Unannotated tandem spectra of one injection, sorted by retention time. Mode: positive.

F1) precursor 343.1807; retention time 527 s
```
105.034 | 47
106.040 | 7
123.940 | 6
141.115 | 7
163.076 | 100
164.080 | 15
307.273 | 6
327.225 | 7
341.225 | 7
341.394 | 7
```

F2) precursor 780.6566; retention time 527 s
```
117.092 | 29
173.151 | 21
255.228 | 12
283.260 | 18
289.238 | 12
309.276 | 12
337.108 | 20
365.136 | 100
366.139 | 19
777.603 | 14
```

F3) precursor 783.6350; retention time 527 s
```
115.111 | 9
117.093 | 10
173.151 | 13
231.199 | 11
365.136 | 100
366.135 | 26
780.589 | 45
781.096 | 62
781.592 | 50
782.092 | 44
```

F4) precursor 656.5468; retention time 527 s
```
121.101 | 82
162.102 | 82
338.102 | 76
339.112 | 100
365.135 | 97
401.244 | 97
429.307 | 76
590.762 | 74
653.544 | 91
653.960 | 74
```

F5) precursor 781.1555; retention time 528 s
```
115.109 | 19
117.091 | 13
173.153 | 21
175.133 | 14
231.194 | 12
337.109 | 11
365.137 | 100
366.140 | 23
772.588 | 10
779.653 | 9
```

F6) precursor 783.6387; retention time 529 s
```
115.111 | 13
117.092 | 17
173.155 | 17
233.179 | 21
365.136 | 100
366.137 | 12
780.595 | 71
781.100 | 48
781.593 | 25
782.096 | 25
```

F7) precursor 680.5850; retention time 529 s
```
199.170 | 3
255.235 | 4
261.110 | 2
283.267 | 2
284.265 | 4
337.106 | 43
338.111 | 7
365.136 | 100
366.139 | 23
367.140 | 8
```

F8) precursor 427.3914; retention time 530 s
```
173.097 | 7
201.166 | 6
203.179 | 7
269.194 | 18
407.329 | 7
408.340 | 8
409.347 | 100
410.350 | 18
411.349 | 9
425.281 | 11
```

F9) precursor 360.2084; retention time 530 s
```
105.034 | 28
106.037 | 4
112.885 | 1
163.076 | 100
164.079 | 11
165.082 | 1
296.194 | 1
305.220 | 1
340.246 | 1
```

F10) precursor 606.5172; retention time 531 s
```
173.155 | 30
231.195 | 30
269.719 | 26
298.738 | 63
365.134 | 24
366.140 | 42
597.953 | 100
598.457 | 55
600.436 | 25
600.935 | 27
```

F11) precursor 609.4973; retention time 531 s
```
117.093 | 25
173.153 | 25
597.955 | 24
598.448 | 31
598.947 | 18
600.426 | 42
601.442 | 19
606.467 | 92
606.966 | 100
607.470 | 56
```

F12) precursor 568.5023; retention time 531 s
```
133.102 | 13
151.113 | 12
167.104 | 12
169.112 | 10
173.158 | 9
259.164 | 16
277.177 | 18
295.191 | 100
296.201 | 18
337.110 | 12
```

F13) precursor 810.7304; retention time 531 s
```
145.122 | 100
146.125 | 15
217.182 | 25
283.262 | 14
289.237 | 60
290.235 | 15
505.407 | 15
577.463 | 14
793.654 | 18
794.650 | 17
```

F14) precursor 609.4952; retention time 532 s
```
173.153 | 32
423.362 | 81
424.364 | 24
597.957 | 41
598.455 | 28
598.955 | 21
606.471 | 100
606.969 | 94
607.472 | 76
607.970 | 20
```

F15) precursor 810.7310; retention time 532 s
```
145.122 | 100
217.179 | 40
289.236 | 63
290.236 | 27
361.295 | 37
362.301 | 13
433.349 | 17
505.401 | 15
793.651 | 14
794.642 | 15
```

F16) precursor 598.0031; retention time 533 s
```
115.112 | 86
117.092 | 58
173.154 | 100
175.135 | 52
231.194 | 33
233.175 | 73
243.171 | 73
260.238 | 37
269.716 | 70
298.742 | 76
```

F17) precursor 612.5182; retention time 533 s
```
115.113 | 31
173.154 | 26
185.132 | 16
214.153 | 45
231.195 | 16
243.179 | 20
423.362 | 100
424.361 | 42
609.448 | 29
609.950 | 25
```

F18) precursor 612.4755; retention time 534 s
```
173.152 | 7
214.155 | 10
231.197 | 8
600.935 | 6
601.435 | 7
608.946 | 76
609.447 | 100
609.950 | 43
610.452 | 33
610.950 | 7
```

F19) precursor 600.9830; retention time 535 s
```
115.111 | 32
173.153 | 100
231.196 | 58
233.175 | 43
243.176 | 35
269.720 | 34
298.739 | 31
597.957 | 52
598.456 | 81
598.959 | 45
```

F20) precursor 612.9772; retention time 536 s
```
115.110 | 4
295.230 | 2
600.937 | 4
601.431 | 2
608.942 | 4
609.448 | 37
609.950 | 29
610.449 | 9
610.950 | 4
611.425 | 100
```

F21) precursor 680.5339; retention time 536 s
```
327.076 | 8
337.104 | 49
338.107 | 9
365.136 | 100
366.140 | 23
383.140 | 15
439.203 | 12
663.453 | 36
664.454 | 15
665.460 | 11
```

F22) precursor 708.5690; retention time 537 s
```
327.081 | 7
365.136 | 100
366.139 | 26
367.141 | 6
383.142 | 6
439.203 | 11
440.210 | 5
496.270 | 4
663.452 | 11
664.454 | 7
```

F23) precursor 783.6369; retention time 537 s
```
115.111 | 12
173.154 | 18
231.195 | 8
365.135 | 61
366.138 | 10
772.578 | 5
780.591 | 64
781.094 | 100
781.596 | 50
782.098 | 22
```

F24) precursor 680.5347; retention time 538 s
```
327.077 | 15
337.105 | 45
338.108 | 9
365.136 | 100
366.138 | 22
383.141 | 21
439.204 | 27
495.264 | 12
663.453 | 73
664.455 | 42
```

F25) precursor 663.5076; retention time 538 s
```
251.044 | 33
272.201 | 25
327.079 | 100
383.139 | 75
384.148 | 26
439.200 | 44
495.258 | 25
496.269 | 22
607.389 | 68
608.391 | 27
```

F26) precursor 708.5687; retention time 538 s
```
327.078 | 5
365.136 | 100
366.138 | 27
367.143 | 5
383.143 | 8
439.201 | 8
440.202 | 5
495.266 | 9
663.452 | 15
664.457 | 11
```

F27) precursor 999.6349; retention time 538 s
```
284.000 | 5
297.146 | 5
317.852 | 5
329.184 | 5
337.103 | 100
338.106 | 35
339.109 | 9
685.434 | 13
686.442 | 11
997.752 | 11
```

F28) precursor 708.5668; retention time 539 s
```
327.079 | 4
365.136 | 100
366.140 | 27
367.141 | 6
383.139 | 7
439.200 | 8
440.210 | 4
495.266 | 4
663.454 | 16
664.456 | 6
```

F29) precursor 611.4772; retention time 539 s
```
173.153 | 9
231.196 | 4
272.197 | 4
295.223 | 4
371.240 | 3
600.426 | 9
600.937 | 8
608.945 | 100
609.448 | 88
609.948 | 43
```

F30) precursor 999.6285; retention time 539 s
```
175.132 | 6
294.697 | 6
299.960 | 5
337.102 | 100
338.104 | 39
339.109 | 11
552.306 | 5
685.438 | 21
686.447 | 8
995.774 | 5
```

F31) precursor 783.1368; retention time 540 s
```
115.113 | 9
117.091 | 8
173.153 | 7
231.196 | 10
233.176 | 7
365.134 | 22
366.138 | 8
780.594 | 100
781.095 | 66
781.593 | 48
```

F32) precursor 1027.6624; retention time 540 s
```
109.103 | 3
364.698 | 3
365.136 | 100
366.138 | 29
367.142 | 8
439.213 | 4
495.274 | 4
664.457 | 4
685.437 | 15
686.436 | 7
```

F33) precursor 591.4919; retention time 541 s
```
117.087 | 62
173.153 | 100
273.252 | 54
284.252 | 69
307.185 | 65
323.291 | 73
365.135 | 54
574.473 | 63
576.535 | 65
588.108 | 60
```

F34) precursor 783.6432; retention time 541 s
```
115.112 | 15
117.090 | 14
173.153 | 18
233.175 | 15
365.139 | 32
473.357 | 14
780.596 | 100
781.094 | 78
781.593 | 37
782.093 | 23
```

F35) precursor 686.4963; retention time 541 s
```
176.131 | 68
177.118 | 61
208.137 | 64
272.699 | 61
273.187 | 64
277.217 | 55
302.154 | 66
313.233 | 55
684.488 | 73
686.505 | 100
```

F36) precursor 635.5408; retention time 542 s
```
117.086 | 32
173.151 | 51
283.263 | 25
336.771 | 23
337.104 | 34
626.972 | 100
627.481 | 61
627.977 | 46
633.470 | 60
633.590 | 62
```

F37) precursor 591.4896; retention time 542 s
```
141.111 | 42
193.069 | 39
199.131 | 56
283.266 | 86
323.294 | 70
324.301 | 53
365.131 | 55
588.084 | 39
588.561 | 42
589.441 | 100
```

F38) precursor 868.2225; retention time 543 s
```
115.114 | 66
117.093 | 75
255.229 | 64
289.243 | 66
337.092 | 59
365.145 | 100
429.274 | 73
443.294 | 57
851.605 | 66
866.716 | 61
```

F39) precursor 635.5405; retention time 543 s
```
115.113 | 49
173.154 | 49
233.172 | 30
289.237 | 29
325.203 | 29
626.973 | 100
627.480 | 79
627.973 | 45
629.945 | 50
633.478 | 30
```

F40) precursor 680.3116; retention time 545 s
```
337.106 | 45
338.106 | 15
365.136 | 100
366.140 | 18
367.143 | 3
495.263 | 5
551.328 | 6
607.393 | 4
663.451 | 6
664.453 | 4
```

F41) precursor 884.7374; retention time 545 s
```
103.073 | 6
135.111 | 5
179.119 | 7
199.170 | 6
227.201 | 100
228.205 | 11
323.228 | 5
545.412 | 6
867.650 | 6
881.727 | 8
```

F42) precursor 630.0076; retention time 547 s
```
115.111 | 38
173.153 | 100
214.157 | 22
231.196 | 51
243.175 | 19
269.718 | 28
301.221 | 20
626.973 | 75
627.477 | 64
627.974 | 57
```

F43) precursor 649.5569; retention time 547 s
```
173.153 | 5
256.241 | 6
337.105 | 100
338.108 | 18
645.946 | 8
646.456 | 7
646.586 | 4
646.963 | 7
647.467 | 10
647.575 | 5
```

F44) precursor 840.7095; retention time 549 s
```
199.166 | 12
213.169 | 6
227.200 | 100
228.204 | 17
255.234 | 9
349.258 | 6
387.240 | 6
636.809 | 6
838.583 | 8
838.641 | 7
```

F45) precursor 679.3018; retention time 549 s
```
284.269 | 3
337.105 | 52
338.109 | 9
339.114 | 3
365.137 | 100
366.140 | 32
367.143 | 5
496.263 | 2
640.445 | 2
663.455 | 3
```

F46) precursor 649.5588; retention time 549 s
```
251.156 | 2
337.104 | 100
338.108 | 27
339.107 | 5
365.132 | 3
443.365 | 3
645.954 | 10
646.455 | 6
646.957 | 4
647.457 | 5
```

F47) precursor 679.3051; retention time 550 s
```
283.261 | 2
337.106 | 47
338.107 | 14
365.136 | 100
366.141 | 24
367.143 | 4
663.460 | 4
664.448 | 2
676.612 | 2
677.458 | 2
```

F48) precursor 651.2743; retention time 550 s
```
117.094 | 4
233.171 | 6
255.235 | 7
337.105 | 100
338.107 | 35
339.108 | 5
648.434 | 11
648.926 | 9
649.434 | 6
649.564 | 6
```

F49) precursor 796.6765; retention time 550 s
```
227.200 | 100
228.204 | 27
229.204 | 5
231.202 | 5
233.072 | 6
301.211 | 7
327.765 | 6
338.104 | 7
365.133 | 16
763.562 | 6
```

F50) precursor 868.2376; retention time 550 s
```
115.111 | 25
117.089 | 60
173.155 | 100
227.205 | 18
233.170 | 19
269.248 | 29
350.220 | 19
629.515 | 20
865.570 | 23
866.128 | 37
```

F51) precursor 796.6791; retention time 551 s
```
141.114 | 7
184.889 | 4
199.170 | 6
227.201 | 100
228.202 | 15
233.174 | 5
255.234 | 5
271.224 | 4
337.099 | 5
359.277 | 4
```

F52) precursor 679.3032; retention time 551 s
```
137.133 | 2
243.100 | 3
283.262 | 4
337.104 | 50
338.106 | 13
365.136 | 100
366.140 | 22
367.143 | 7
663.459 | 3
676.610 | 6
```

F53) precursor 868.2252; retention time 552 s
```
101.096 | 43
115.111 | 100
117.089 | 50
173.154 | 61
175.131 | 63
231.194 | 53
272.707 | 47
321.240 | 60
365.135 | 56
865.626 | 57
```

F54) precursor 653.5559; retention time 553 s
```
313.199 | 6
337.106 | 100
338.107 | 17
361.234 | 6
365.138 | 5
371.240 | 5
401.227 | 5
411.368 | 5
651.517 | 7
651.561 | 7
```

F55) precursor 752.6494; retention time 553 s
```
115.076 | 5
115.108 | 4
116.078 | 4
227.200 | 100
228.204 | 31
297.173 | 4
359.217 | 4
365.135 | 6
532.888 | 5
750.522 | 5
```

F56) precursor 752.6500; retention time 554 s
```
197.089 | 9
199.169 | 16
227.200 | 100
228.204 | 19
255.231 | 11
256.238 | 10
337.106 | 10
365.142 | 10
749.559 | 8
750.643 | 13
```

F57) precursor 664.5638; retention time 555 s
```
116.119 | 39
117.092 | 51
173.154 | 94
328.276 | 38
655.991 | 100
656.522 | 70
657.490 | 48
659.464 | 52
662.489 | 66
662.571 | 53
```

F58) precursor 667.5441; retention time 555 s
```
117.091 | 13
243.179 | 11
269.720 | 11
272.202 | 12
655.992 | 17
656.499 | 11
664.512 | 100
665.009 | 81
665.510 | 32
666.024 | 25
```

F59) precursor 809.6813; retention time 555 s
```
115.113 | 34
117.090 | 29
173.153 | 21
227.203 | 33
281.243 | 23
283.264 | 92
365.135 | 100
366.143 | 22
367.155 | 20
808.114 | 23
```

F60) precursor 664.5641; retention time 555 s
```
115.109 | 44
173.153 | 53
233.175 | 52
241.202 | 29
272.191 | 41
365.132 | 31
385.805 | 34
655.997 | 100
656.499 | 97
656.994 | 41
```

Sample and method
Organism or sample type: Homo sapiens
Acquired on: maXis
Material: skin swab
Data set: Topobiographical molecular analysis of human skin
